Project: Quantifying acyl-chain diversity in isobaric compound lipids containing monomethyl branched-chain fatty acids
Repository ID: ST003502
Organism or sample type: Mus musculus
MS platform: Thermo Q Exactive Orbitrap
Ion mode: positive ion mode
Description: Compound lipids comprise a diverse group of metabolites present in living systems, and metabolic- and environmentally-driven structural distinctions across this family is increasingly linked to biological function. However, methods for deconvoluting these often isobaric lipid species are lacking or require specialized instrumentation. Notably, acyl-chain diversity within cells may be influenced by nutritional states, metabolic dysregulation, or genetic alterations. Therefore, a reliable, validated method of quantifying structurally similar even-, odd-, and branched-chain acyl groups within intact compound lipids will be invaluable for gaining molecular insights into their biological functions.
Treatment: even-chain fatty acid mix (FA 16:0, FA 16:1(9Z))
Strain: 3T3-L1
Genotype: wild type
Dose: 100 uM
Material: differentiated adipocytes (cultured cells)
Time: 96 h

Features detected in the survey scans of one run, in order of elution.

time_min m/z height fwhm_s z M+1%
18.26 848.7687 3.0e6 3 1 57
18.26 850.7830 2.3e6 4 1 48
18.26 1482.0493 1.5e6 6 1 110
18.26 876.7985 1.2e6 5 - -
18.26 794.7214 9.4e5 6 - -
18.26 776.5773 7.0e5 7 1 57
18.27 768.4923 1.6e6 10 1 46
18.27 753.0203 7.9e5 9 1 17
18.27 611.5033 4.4e5 5 1 50
18.28 1117.2837 5.7e5 6 2 151
18.30 1153.7190 1.2e6 7 1 60
18.30 794.5529 5.3e5 9 1 57
18.30 520.5080 4.0e5 9 1 36
18.30 1176.7041 3.7e5 9 1 44
18.31 1510.0845 6.4e5 6 1 78
18.31 632.5270 4.0e5 9 1 44
18.32 830.5688 6.1e5 9 1 53
18.32 618.5109 5.1e5 8 1 48
18.32 700.5717 3.8e5 7 - -
18.33 531.4069 2.2e6 8 1 32
18.33 1175.7015 5.7e5 9 - -
18.33 576.4647 3.3e5 9 - -
18.35 802.5344 3.0e6 6 - -
18.35 553.3890 4.6e5 9 1 36
18.36 784.4875 1.2e6 6 1 51
18.36 712.4902 8.1e5 6 1 44
18.38 564.4285 1.2e6 7 1 36
18.38 592.4598 9.3e5 6 1 30
18.38 461.3618 6.4e5 44 - -
18.38 724.4906 3.9e5 7 1 40
18.39 806.5685 2.2e6 7 1 53
18.39 569.3838 7.5e5 6 1 34
18.39 828.5505 3.6e5 7 - -
18.41 822.7528 6.6e5 2 1 56
18.41 848.7692 6.5e5 2 1 53
18.41 850.7838 5.7e5 3 - -
18.41 820.7376 5.5e5 2 1 64
18.44 608.4641 7.0e5 7 1 37
18.46 435.3212 7.5e5 20 - -
18.46 750.5059 6.6e5 7 1 41
18.46 720.4956 4.4e5 8 1 50
18.46 662.4746 4.0e5 7 - -
18.46 415.2719 3.5e5 22 - -
18.52 792.5528 2.7e6 7 1 53
18.52 814.5345 4.9e5 7 1 52
18.52 677.5582 4.2e5 8 1 38
18.52 794.5088 3.4e5 6 1 50
18.53 778.5346 2.8e6 8 1 49
18.53 742.5374 1.4e6 7 1 47
18.53 732.4542 9.4e5 7 1 44
18.54 710.4722 4.0e6 7 1 41
18.54 547.4715 1.1e6 7 1 36
18.54 610.5761 1.0e6 7 1 41
18.54 1375.9747 4.9e5 5 1 73
18.56 383.3302 4.4e5 18 1 27
18.56 367.3353 3.8e5 9 1 36
18.56 789.6097 3.4e5 7 1 36
18.57 818.5680 1.2e6 7 1 51
18.57 481.4721 4.3e5 7 1 42
18.59 714.5033 7.5e5 8 1 47
18.59 750.5424 3.9e5 7 1 54
18.60 834.5834 3.3e5 10 1 39
18.62 711.5400 3.6e6 7 1 47
18.62 760.4878 1.5e6 8 1 48
18.62 704.5213 7.0e5 9 1 45
18.62 818.5097 3.9e5 7 1 46
18.63 597.4866 3.2e5 7 1 46
18.65 703.5739 8.1e5 9 1 49
18.65 640.5868 3.4e5 10 1 61
18.66 575.5026 1.7e6 9 1 41
18.66 828.5505 1.1e6 9 1 48
18.66 764.5218 9.9e5 7 1 45
18.66 1498.0832 7.0e5 6 1 88
18.66 820.7383 3.8e5 4 - -
18.68 599.5025 3.9e6 8 1 40
18.68 1194.8173 1.6e6 6 1 80
18.68 876.5576 6.2e5 8 1 49
18.68 1222.8475 3.5e5 7 1 76
18.70 1436.0682 1.6e6 6 1 89
18.70 859.5315 9.1e5 7 1 52
18.70 756.4943 7.2e5 9 1 46
18.70 881.5147 4.7e5 8 1 60
18.70 1458.0483 4.1e5 6 1 83
18.70 688.5254 4.1e5 7 - -
18.72 808.5088 4.9e5 8 1 47
18.73 625.5182 3.9e6 9 1 50
18.73 907.5292 6.0e5 9 - -
18.73 738.5415 4.5e5 6 1 41
18.75 885.5480 1.0e6 8 1 51
18.75 1462.0841 9.2e5 5 1 107
18.75 902.5737 8.3e5 9 1 57
18.76 790.5347 1.0e6 8 1 50
18.76 784.5746 6.6e5 11 1 21
18.77 808.5705 2.7e6 18 1 46
18.77 750.5053 1.5e6 7 1 46
18.77 741.5520 9.5e5 7 1 46
18.77 1488.0986 7.6e5 5 1 80
18.79 714.5065 3.1e6 8 1 43
18.79 715.5742 2.9e6 7 1 40
18.79 687.5581 9.7e5 7 1 48
18.79 714.5424 8.4e5 7 1 36
18.79 782.5122 8.1e5 6 1 44
18.79 586.4375 8.1e5 7 1 39
18.79 673.5420 7.2e5 7 1 52
18.79 998.2874 6.9e5 6 1 93
18.79 737.5557 4.5e5 8 1 41
18.79 367.3353 4.3e5 9 - -
18.80 764.5579 1.4e6 7 1 45
18.80 549.4872 8.6e5 8 1 43
18.80 834.5231 4.6e5 9 1 62
18.80 736.4886 4.1e5 8 1 50
18.80 385.3463 3.4e5 8 1 33
18.83 816.5503 7.0e5 7 1 46
18.83 536.1647 4.7e5 7 1 41
18.85 776.5218 1.5e6 7 1 50
18.85 746.5113 9.0e5 7 1 59
18.85 820.7375 4.3e5 3 1 54
18.85 822.7529 4.0e5 4 1 59
18.85 848.7692 3.9e5 5 1 59
18.85 850.7845 3.7e5 4 1 55
18.85 690.5413 3.4e5 7 1 44
18.88 820.5827 3.7e5 7 1 56
18.90 760.4873 1.5e6 7 1 51
18.90 708.4960 1.3e6 7 1 44
18.90 716.5555 7.5e5 10 1 42
18.91 782.4717 3.9e5 7 1 48
18.91 313.2731 3.7e5 12 1 25
18.92 587.5028 4.5e5 8 1 43
18.94 786.5038 8.0e5 8 1 52
18.94 686.5560 4.9e5 6 - -
18.95 767.5753 4.5e5 8 1 15
18.95 776.5574 4.1e5 7 1 49
18.95 734.5125 3.5e5 7 1 51
18.95 694.4954 3.5e5 6 1 50
18.97 698.4726 4.6e5 8 1 45
18.98 676.4905 3.3e6 7 1 42
18.99 339.2888 2.1e6 10 1 24
18.99 792.5490 5.3e5 8 - -
18.99 685.6238 5.1e5 7 1 49
18.99 844.5254 4.1e5 7 1 58
18.99 534.5015 3.6e5 21 - -
19.01 822.7531 6.3e5 5 1 56
19.01 848.7683 5.3e5 4 1 67
19.01 820.7378 5.0e5 5 1 84
19.01 850.7831 4.9e5 5 1 45
19.02 778.5349 2.0e6 7 1 46
19.02 726.5068 1.6e6 7 1 41
19.02 691.5740 1.1e6 8 1 48
19.02 854.5656 9.9e5 7 1 55
19.04 724.4878 1.2e6 7 1 47
19.04 696.4959 5.4e5 7 1 40
19.05 804.5498 1.9e6 6 1 42
19.05 561.4872 3.9e5 7 - -
19.07 728.5189 4.0e6 6 1 44
19.07 625.5182 1.1e6 8 1 47
19.07 786.5400 7.4e5 5 1 44
19.07 744.4938 4.4e5 4 1 45
19.07 776.5812 3.6e5 7 1 62
19.08 752.5215 2.8e6 6 1 52
19.08 522.5966 8.3e5 10 1 45
19.08 884.6058 5.2e5 6 1 75
19.08 1413.0691 4.2e5 4 1 38
19.10 722.5107 1.7e6 9 - -
19.10 672.4959 8.0e5 6 1 43
19.10 721.5840 6.9e5 7 1 43
19.10 1431.0835 3.5e5 3 1 103
19.11 790.5729 3.2e6 7 1 51
19.11 862.6239 2.0e6 7 1 52
19.11 1409.0996 1.9e6 4 1 92
19.11 1428.1259 7.7e5 3 1 129
19.11 1485.1372 4.1e5 10 1 103
19.11 844.6126 3.9e5 7 1 83
19.11 742.5312 3.9e5 7 1 39
19.11 778.5735 3.4e5 4 - -
19.11 816.5495 3.2e5 5 - -
19.12 1438.0751 1.2e6 4 1 131
19.12 704.5131 1.1e6 12 - -
19.12 1468.1254 5.3e5 3 1 48
19.12 1496.1009 3.9e5 3 1 127
19.12 589.5183 3.9e5 16 1 45
19.14 1457.1012 1.1e6 5 1 71
19.14 820.5837 6.0e5 15 1 47
19.14 520.5079 3.2e5 8 1 52
19.15 703.6564 7.1e5 5 - -
19.17 613.5179 2.0e6 6 1 52
19.17 1486.0755 1.2e6 6 1 75
19.17 554.4763 7.6e5 6 - -
19.17 519.4402 5.6e5 5 - -
19.17 873.5464 5.3e5 7 - -
19.17 1526.1149 5.0e5 4 1 96
19.17 890.5743 4.7e5 4 - -
19.18 702.5421 2.0e6 7 - -
19.18 1461.1361 1.9e6 7 1 86
19.18 698.5554 8.9e5 8 1 46
19.20 752.5572 1.4e6 8 1 60
19.20 570.5465 9.9e5 7 1 47
19.20 245.0765 5.8e5 8 - -
19.21 732.6599 1.5e6 5 - -
19.21 678.5427 4.6e5 8 1 56
19.23 367.3350 1.1e6 7 1 27
